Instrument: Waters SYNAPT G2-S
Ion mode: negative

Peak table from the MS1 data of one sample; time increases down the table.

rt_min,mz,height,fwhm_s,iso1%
12.91,439.252,7.6e2,5,40
12.91,193.087,3.8e2,9,-
12.94,356.161,1.4e3,58,-
12.94,327.127,7.2e2,47,-
12.94,695.549,4.6e2,12,-
12.94,244.975,4.3e2,27,-
12.96,349.008,3.2e2,10,-
12.98,333.013,5.1e2,5,-
12.99,354.145,4.3e2,27,-
13.06,129.975,5.6e2,31,-
13.06,321.210,4.7e2,23,-
13.09,415.225,3.2e2,5,-
13.11,367.159,3.5e2,23,-
13.13,268.039,3.3e2,6,-
13.21,357.163,3.9e2,5,-
13.21,244.974,3.3e2,11,-
13.22,439.380,6.2e2,6,-
13.22,865.506,4.9e2,10,-
13.24,465.306,5.0e2,22,-
13.24,353.203,4.3e2,13,-
13.26,415.226,3.7e2,5,-
13.26,279.164,3.5e2,29,-
13.27,214.965,8.2e2,6,-
13.27,144.923,7.3e2,5,-
13.27,168.989,6.5e2,4,-
13.27,266.151,5.7e2,26,-
13.27,377.247,5.2e2,20,-
13.27,270.931,4.5e2,5,-
13.27,146.965,4.2e2,4,-
13.29,349.003,5.7e3,3,-
13.29,258.992,5.5e3,5,9
13.29,438.980,5.2e3,3,26
13.29,160.018,5.1e3,3,-
13.29,166.000,4.8e3,3,19
13.29,470.948,4.7e3,3,-
13.29,454.952,4.4e3,3,23
13.29,268.038,3.9e3,3,-
13.29,333.007,3.6e3,4,-
13.29,269.045,3.5e3,3,9
13.29,232.976,3.3e3,4,-
13.29,383.081,3.2e3,3,-
13.29,231.015,3.1e3,3,-
13.29,199.007,3.0e3,3,-
13.29,206.985,2.8e3,3,-
13.29,335.023,2.7e3,3,-
13.29,336.030,2.6e3,3,-
13.29,215.001,2.5e3,4,-
13.29,428.960,2.5e3,3,-
13.29,228.010,2.2e3,3,-
13.29,221.973,2.2e3,3,-
13.29,466.918,2.1e3,3,-
13.29,418.027,2.0e3,3,-
13.29,208.993,2.0e3,3,-
13.29,352.025,1.9e3,3,-
13.29,252.043,1.9e3,3,-
13.29,367.013,1.9e3,3,-
13.29,450.941,1.8e3,3,-
13.29,364.998,1.7e3,3,-
13.29,214.974,1.7e3,3,-
13.29,416.996,1.7e3,3,-
13.29,253.050,1.7e3,3,-
13.29,351.055,1.6e3,3,-
13.29,485.021,1.5e3,3,-
13.29,222.981,1.4e3,3,-
13.29,280.974,1.4e3,5,-
13.29,121.029,1.4e3,7,-
13.29,216.853,1.4e3,3,-
13.29,176.013,1.4e3,4,-
13.29,386.960,1.3e3,3,-
13.29,412.965,1.1e3,3,-
13.29,183.003,1.1e3,3,-
13.29,218.996,1.1e3,5,-
13.29,450.922,1.0e3,4,-
13.29,500.996,9.5e2,4,-
13.29,541.031,9.0e2,4,-
13.29,479.009,8.9e2,4,-
13.29,452.937,8.8e2,3,-
13.29,452.994,8.6e2,3,-
13.29,395.008,8.3e2,3,-
13.29,296.948,7.9e2,5,-
13.29,343.025,7.9e2,3,-
13.29,230.997,7.0e2,6,-
13.29,222.999,6.9e2,3,-
13.29,494.983,6.2e2,3,-
13.29,174.997,5.9e2,4,-
13.29,359.001,5.9e2,3,-
13.29,228.981,5.2e2,4,-
13.29,153.019,5.1e2,4,-
13.29,271.062,4.6e2,4,-
13.29,149.994,4.5e2,5,-
13.29,248.973,4.0e2,5,-
13.31,112.985,4.7e3,3,-
13.31,571.290,6.0e2,6,-
13.31,306.920,5.9e2,4,-
13.33,599.323,6.9e2,5,-
13.34,192.928,1.9e3,4,-
13.36,434.872,2.0e3,4,-
13.36,319.889,1.3e3,4,-
13.39,499.220,4.6e2,10,67
13.41,500.227,4.8e2,9,-
13.42,955.458,7.5e2,10,-
13.44,116.928,1.3e3,8,-
13.44,953.443,5.2e2,9,-
13.44,164.927,4.4e2,11,-
13.44,154.895,4.4e2,8,-
13.46,541.031,7.2e2,7,-
13.46,232.976,6.2e2,7,-
13.47,258.992,1.0e3,12,-
13.47,200.986,6.8e2,9,-
13.47,121.029,5.1e2,7,-
13.49,207.994,1.6e3,7,27
13.49,200.996,1.3e3,9,-
13.49,321.044,1.3e3,6,13
13.49,422.983,1.1e3,10,-
13.49,173.997,8.0e2,9,-
13.49,320.037,7.5e2,8,-
13.49,206.986,5.1e2,7,-
13.49,215.002,4.8e2,7,-
13.49,199.006,3.3e2,6,-
13.49,188.853,3.3e2,6,-
13.49,500.924,3.2e2,6,-
13.51,205.978,1.0e3,8,-
13.51,160.842,7.8e2,5,-
13.51,162.839,6.6e2,6,-
13.51,466.819,6.5e2,13,-
13.51,160.018,6.2e2,9,-
13.51,186.856,5.6e2,9,-
13.51,170.870,5.5e2,8,-
13.51,486.766,4.5e2,8,-
13.51,166.000,4.4e2,8,-
13.51,182.896,4.3e2,8,-
13.51,184.876,4.2e2,8,-
13.51,189.931,4.0e2,10,-
13.51,349.004,3.8e2,10,-
13.51,172.866,3.4e2,9,-
13.53,180.900,1.2e3,10,-
13.53,326.831,1.2e3,7,-
13.53,213.976,1.2e3,8,-
13.53,411.979,1.1e3,18,20
13.53,310.859,7.9e2,11,-
13.53,215.991,6.6e2,7,-
13.53,240.910,6.1e2,21,-
13.53,438.956,4.1e2,12,-
13.53,126.881,4.0e2,6,-
13.53,132.868,3.6e2,9,-
13.53,472.766,3.4e2,8,-
13.54,102.948,2.0e3,14,-
13.54,150.915,9.7e2,15,-
13.54,276.897,7.2e2,12,-
13.54,308.864,7.1e2,11,-
13.54,466.816,6.6e2,10,-
13.54,554.720,5.5e2,9,-
13.54,335.863,5.1e2,11,-
13.54,136.910,5.1e2,9,-
13.54,166.910,4.6e2,15,-
13.54,453.787,4.4e2,12,-
13.54,324.863,4.2e2,11,-
13.54,188.933,4.2e2,8,-
13.54,292.868,4.1e2,7,-
13.54,340.855,4.0e2,9,-
13.54,303.861,3.9e2,7,-
13.54,180.973,3.8e2,11,-
13.54,334.862,3.6e2,10,-
13.54,134.865,3.5e2,20,-
13.54,328.829,3.3e2,11,-
13.57,336.859,4.0e3,9,14
13.57,146.938,3.9e3,11,-
13.57,320.887,2.7e3,13,-
13.57,194.905,1.7e3,14,-
13.57,340.836,1.6e3,10,-
13.57,342.816,1.6e3,10,-
13.57,262.858,1.0e3,7,-
13.57,482.790,6.2e2,8,-
13.57,476.777,5.7e2,8,-
13.57,408.789,5.3e2,8,-
13.57,294.831,5.1e2,9,-
13.57,263.862,4.1e2,9,-
13.57,340.859,3.3e2,14,-
13.57,258.915,3.3e2,12,-
13.59,152.895,2.6e3,23,-
13.59,196.885,2.1e3,31,-
13.59,298.825,8.4e2,12,-
13.61,263.867,6.7e2,17,-
13.61,344.816,4.2e2,4,-
13.61,556.729,4.2e2,9,-
13.61,296.845,4.0e2,4,-
13.61,521.777,3.7e2,8,-
13.61,196.921,3.1e2,10,-
13.62,326.843,7.6e2,17,-
13.62,305.860,3.5e2,7,-
13.64,304.914,5.0e2,13,-
13.66,101.941,5.9e2,25,-
13.67,217.860,4.0e2,15,-
13.69,168.890,1.1e3,31,-
13.69,307.856,8.9e2,15,-
13.71,145.930,1.8e3,30,-
13.71,235.926,7.5e2,37,-
13.75,239.903,7.9e2,27,-
13.75,264.872,5.0e2,18,-
13.75,352.855,4.3e2,15,-
